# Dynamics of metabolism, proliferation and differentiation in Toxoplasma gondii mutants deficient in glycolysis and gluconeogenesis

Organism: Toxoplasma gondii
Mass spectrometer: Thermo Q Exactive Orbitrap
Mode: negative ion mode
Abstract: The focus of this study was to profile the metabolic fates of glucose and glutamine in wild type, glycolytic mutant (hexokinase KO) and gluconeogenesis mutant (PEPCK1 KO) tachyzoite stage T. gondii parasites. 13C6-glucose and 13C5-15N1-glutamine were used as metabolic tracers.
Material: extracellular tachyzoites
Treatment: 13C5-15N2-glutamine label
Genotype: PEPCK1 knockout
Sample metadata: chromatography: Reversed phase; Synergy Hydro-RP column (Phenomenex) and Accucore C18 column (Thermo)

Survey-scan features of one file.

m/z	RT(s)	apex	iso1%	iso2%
383.328	869	1.3e5	-	-
722.505	870	8.2e4	-	-
553.335	870	6.6e4	-	-
236.105	870	8.1e4	-	-
208.097	870	6.9e4	-	-
552.331	871	2.2e5	-	-
383.241	871	1.2e5	-	-
858.677	872	2.4e5	-	-
351.230	872	8.7e4	-	-
796.511	872	1.2e5	-	-
828.453	872	6.8e4	-	-
377.272	873	1.6e5	-	-
296.890	873	9.7e4	-	-
502.294	873	1.2e5	-	-
682.333	873	1.0e5	-	-
283.152	873	9.9e4	-	-
182.873	873	7.0e4	-	-
604.317	874	1.2e5	36	42
191.034	874	8.1e4	-	-
209.045	874	7.2e4	-	-
303.144	874	6.6e4	-	-
328.119	874	8.2e4	-	-
437.267	874	7.9e4	-	-
269.064	874	7.0e4	-	-
239.165	874	6.9e4	-	-
225.076	874	6.1e4	-	-
568.362	875	3.4e5	-	-
241.180	875	1.4e5	-	-
819.594	875	6.7e4	-	-
645.304	875	2.3e5	34	-
859.688	875	2.1e5	50	-
805.579	875	1.3e5	57	-
838.482	875	1.2e5	-	-
785.514	875	9.6e4	-	-
483.273	875	7.6e4	-	-
798.524	875	6.9e4	-	-
797.513	875	6.8e4	-	-
746.450	876	6.9e4	-	-
621.110	876	2.8e5	-	-
772.502	876	6.6e4	-	-
569.365	877	1.2e5	-	-
635.126	877	8.0e4	-	-
374.906	877	1.1e5	-	-
620.260	877	7.9e4	-	-
852.497	877	6.1e4	-	-
452.278	878	1.7e5	20	-
222.076	878	1.4e5	-	-
199.133	878	1.1e5	-	-
247.809	878	8.8e4	-	-
557.097	878	1.3e5	-	-
371.245	878	9.8e4	-	-
747.518	878	1.2e5	-	-
350.982	878	6.6e4	-	-
452.922	879	8.1e4	-	-
478.977	879	7.7e4	-	-
558.333	879	7.6e4	-	-
383.223	880	6.3e4	-	-
432.240	880	8.5e4	-	-
409.343	880	8.4e4	-	-
685.122	881	1.2e5	-	-
596.261	881	1.3e5	-	-
695.392	881	1.2e5	-	-
592.182	881	1.2e5	-	-
762.464	881	8.0e4	-	-
586.232	881	6.4e4	-	-
362.941	882	7.4e4	-	-
376.964	882	1.5e5	-	-
366.935	882	1.0e5	-	-
521.116	882	6.0e4	-	-
374.967	882	2.7e5	-	-
372.970	882	1.5e5	-	-
364.938	882	1.4e5	-	-
847.645	882	8.6e4	-	-
307.158	882	6.3e4	-	-
636.349	883	6.1e4	-	-
229.180	883	1.5e5	-	-
818.591	883	9.5e4	-	-
607.231	883	8.4e4	39	-
773.533	883	7.5e4	-	-
745.556	883	7.2e4	-	-
810.528	883	1.3e5	-	-
591.350	884	1.7e5	-	-
658.333	884	1.0e5	38	-
328.119	884	7.9e4	-	-
393.171	884	7.4e4	-	-
594.377	884	7.4e4	-	-
621.110	884	2.2e5	-	-
721.502	884	1.9e5	-	-
778.559	884	1.4e5	52	-
676.491	884	1.2e5	-	-
580.317	884	1.1e5	-	-
585.129	884	1.0e5	-	-
310.156	884	9.1e4	-	-
375.275	884	8.0e4	-	-
834.614	884	6.8e4	-	-
744.953	884	6.3e4	-	-
786.526	884	6.3e4	-	-
748.520	884	6.0e4	-	-
171.026	885	3.4e5	-	-
832.606	885	3.3e5	-	-
